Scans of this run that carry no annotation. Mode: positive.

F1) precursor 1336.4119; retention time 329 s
mz,intensity
227.1036,31
326.1725,33
457.2669,100
458.2710,24
583.3245,78
584.3304,21
638.3542,29
1032.6044,20
1039.5825,39
1040.5901,31

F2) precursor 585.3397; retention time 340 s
mz,intensity
123.1155,10
159.0648,12
176.0938,6
202.1087,8
216.1233,100
217.1260,18
371.2187,13
465.2522,5
585.3411,28

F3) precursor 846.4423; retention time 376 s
mz,intensity
119.0863,37
135.0818,18
281.1371,10
415.2110,28
416.2133,11
437.1937,100
438.1968,12

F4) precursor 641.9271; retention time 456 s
mz,intensity
89.0618,57
133.0894,45
144.0789,28
177.1132,70
339.2140,23
639.4037,100
640.4115,64

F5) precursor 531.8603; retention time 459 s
mz,intensity
89.0580,60
133.0875,100
177.1146,54
333.1887,66

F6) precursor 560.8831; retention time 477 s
mz,intensity
310.3087,93
365.0972,100

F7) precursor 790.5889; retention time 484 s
mz,intensity
89.0619,19
133.0874,50
177.1151,26
184.0743,100
605.5560,14
790.5847,35

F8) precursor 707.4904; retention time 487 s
mz,intensity
184.0765,5
365.1050,11
366.1060,4
707.4907,100

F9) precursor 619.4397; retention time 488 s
mz,intensity
351.9575,4
393.9718,10
413.9734,7
415.9745,6
455.9887,9
475.9930,10
477.9894,20
540.0084,46
558.0144,15
619.4405,100

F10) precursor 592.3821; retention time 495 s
mz,intensity
133.0859,8
184.0750,15
367.2456,6
377.2203,5
592.3794,100

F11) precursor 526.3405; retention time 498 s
mz,intensity
89.0638,5
144.0757,4
526.3408,100

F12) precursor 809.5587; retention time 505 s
mz,intensity
184.0747,4
439.3037,4
809.5601,100

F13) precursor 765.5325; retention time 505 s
mz,intensity
365.1087,3
393.2626,6
394.2635,2
765.5341,100

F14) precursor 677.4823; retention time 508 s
mz,intensity
184.0737,1
677.4818,100

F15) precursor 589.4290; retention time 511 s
mz,intensity
365.1061,2
587.5499,15
589.4276,100

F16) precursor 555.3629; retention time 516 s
mz,intensity
133.0861,4
144.0826,4
365.1069,4
553.2554,5
553.3946,6
555.3615,100

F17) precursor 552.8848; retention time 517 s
mz,intensity
550.6373,100

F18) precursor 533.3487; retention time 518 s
mz,intensity
133.0873,4
365.1057,5
533.3487,100

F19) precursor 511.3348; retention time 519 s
mz,intensity
511.3347,100

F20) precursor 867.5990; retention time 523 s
mz,intensity
365.0972,4
867.6008,100

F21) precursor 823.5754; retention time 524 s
mz,intensity
365.1080,2
823.5757,100

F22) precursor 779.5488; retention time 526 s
mz,intensity
365.1145,2
779.5494,100

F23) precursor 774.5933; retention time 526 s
mz,intensity
133.0876,49
177.1136,55
184.0764,100
299.2986,37
774.5922,63

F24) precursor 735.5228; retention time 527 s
mz,intensity
184.0737,1
365.1089,3
735.5218,100

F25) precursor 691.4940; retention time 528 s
mz,intensity
365.1088,2
691.4963,100

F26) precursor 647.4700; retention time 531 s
mz,intensity
647.4692,100

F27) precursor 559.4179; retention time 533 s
mz,intensity
357.0646,2
365.1022,2
559.4175,100

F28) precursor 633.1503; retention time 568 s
mz,intensity
223.0634,3
225.0404,2
225.0608,3
285.0120,2
301.0590,3
355.0669,4
356.0668,2
357.0698,6
358.0703,2
633.1492,100

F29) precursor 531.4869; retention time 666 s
mz,intensity
87.9780,6
365.1033,52
366.1112,4
531.4863,100

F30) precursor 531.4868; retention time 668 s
mz,intensity
135.0063,5
365.1077,47
531.4868,100

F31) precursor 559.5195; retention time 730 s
mz,intensity
152.9664,6
173.9897,5
195.9704,9
295.8918,5
365.1081,34
559.5181,100

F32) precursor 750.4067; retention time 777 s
mz,intensity
152.9648,5
220.9541,4
237.9785,6
295.8934,4
317.8753,6
365.1095,4
709.3826,100
710.3831,59
711.3857,48
712.3834,22

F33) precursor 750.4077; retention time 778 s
mz,intensity
135.0054,6
295.8977,7
307.9888,6
317.8785,7
709.3815,100
710.3864,44
711.3796,54
712.3786,18

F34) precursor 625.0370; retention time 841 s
mz,intensity
540.0055,11
558.0160,4
622.0286,100
623.0317,17

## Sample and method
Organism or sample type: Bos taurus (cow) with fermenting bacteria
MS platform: maXis
Brand: Sun Valley Dairy
Material: yogurt
Method: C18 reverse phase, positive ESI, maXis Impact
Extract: ethanol-water (19:1)
Title: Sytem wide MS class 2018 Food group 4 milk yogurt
